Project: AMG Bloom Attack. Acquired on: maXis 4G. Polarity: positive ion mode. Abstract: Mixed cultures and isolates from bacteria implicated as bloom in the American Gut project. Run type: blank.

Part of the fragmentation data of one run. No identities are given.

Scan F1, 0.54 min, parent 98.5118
96.0091 / 100%, 87.0039 / 49%, 88.0226 / 26%, 79.0156 / 13%, 86.0106 / 9%
95.8962 / 7%, 82.9955 / 4%, 97.0104 / 4%, 80.9748 / 4%, 87.0533 / 3%

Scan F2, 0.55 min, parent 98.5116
96.0083 / 100%, 87.0040 / 81%, 88.0226 / 27%, 77.9986 / 12%, 79.0175 / 12%
95.0117 / 11%, 95.0292 / 8%, 88.0908 / 7%, 87.0780 / 6%, 87.0562 / 3%

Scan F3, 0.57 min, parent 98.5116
96.0104 / 100%, 87.0063 / 90%, 88.0225 / 17%, 95.0137 / 15%, 88.0051 / 14%
87.9568 / 11%, 88.8646 / 11%, 88.0659 / 8%, 87.0281 / 7%

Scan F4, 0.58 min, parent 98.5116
87.0048 / 100%, 96.0091 / 85%, 88.0223 / 47%, 79.0220 / 12%, 78.0010 / 7%
95.0109 / 7%, 82.0263 / 5%

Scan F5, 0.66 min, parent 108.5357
87.0039 / 100%, 96.0109 / 98%, 105.0023 / 8%, 86.0106 / 7%, 99.9478 / 7%
95.0122 / 6%, 105.0127 / 6%, 99.0043 / 5%, 88.0688 / 3%, 100.0228 / 3%

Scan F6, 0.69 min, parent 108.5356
87.0037 / 100%, 96.0082 / 55%, 105.0140 / 34%, 86.0071 / 22%, 95.0117 / 18%
81.0265 / 10%, 75.9433 / 7%, 98.9543 / 7%, 82.0572 / 6%

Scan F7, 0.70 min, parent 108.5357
96.0090 / 100%, 87.0037 / 60%, 86.0064 / 10%, 84.0281 / 9%, 93.0474 / 8%
88.0035 / 7%, 77.9997 / 7%, 90.9029 / 5%, 99.9487 / 5%, 95.0089 / 4%

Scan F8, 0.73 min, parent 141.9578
119.0171 / 100%, 131.9725 / 91%, 99.0799 / 84%, 108.9577 / 84%, 87.0044 / 64%
127.0374 / 62%, 100.0746 / 60%, 77.0403 / 56%, 80.9437 / 55%, 110.0147 / 55%
128.0217 / 53%, 115.0131 / 51%, 126.0009 / 49%, 89.9357 / 47%, 113.1103 / 47%
85.0606 / 45%, 130.9678 / 45%, 131.0424 / 45%, 99.0612 / 44%, 116.9391 / 44%
74.9516 / 42%, 113.9697 / 42%, 117.9558 / 42%, 84.9683 / 40%, 100.9367 / 40%
133.9534 / 40%, 118.9523 / 38%, 135.9544 / 38%, 115.9839 / 36%, 82.0246 / 35%
106.9413 / 33%, 109.0192 / 31%, 129.8551 / 29%, 90.9216 / 27%, 98.0607 / 25%

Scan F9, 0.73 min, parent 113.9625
100.9446 / 100%, 95.0164 / 80%, 86.0603 / 61%, 95.0490 / 55%, 99.0064 / 53%
90.9554 / 49%, 98.9769 / 43%, 85.0283 / 39%, 108.9559 / 27%

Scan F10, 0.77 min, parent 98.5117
96.0081 / 100%, 87.0052 / 48%, 79.0219 / 14%, 88.0227 / 12%

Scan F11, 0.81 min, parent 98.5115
87.0045 / 100%, 96.0102 / 100%, 86.0051 / 13%, 82.9956 / 11%, 95.0104 / 10%
87.8865 / 10%, 90.9471 / 8%, 88.1059 / 7%, 87.9585 / 7%, 87.0923 / 6%
81.0362 / 6%

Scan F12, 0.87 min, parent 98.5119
87.0037 / 100%, 96.0089 / 70%, 88.0226 / 30%, 90.9322 / 9%, 81.0378 / 8%
86.0183 / 7%, 83.0485 / 6%, 87.0253 / 6%, 87.0523 / 4%
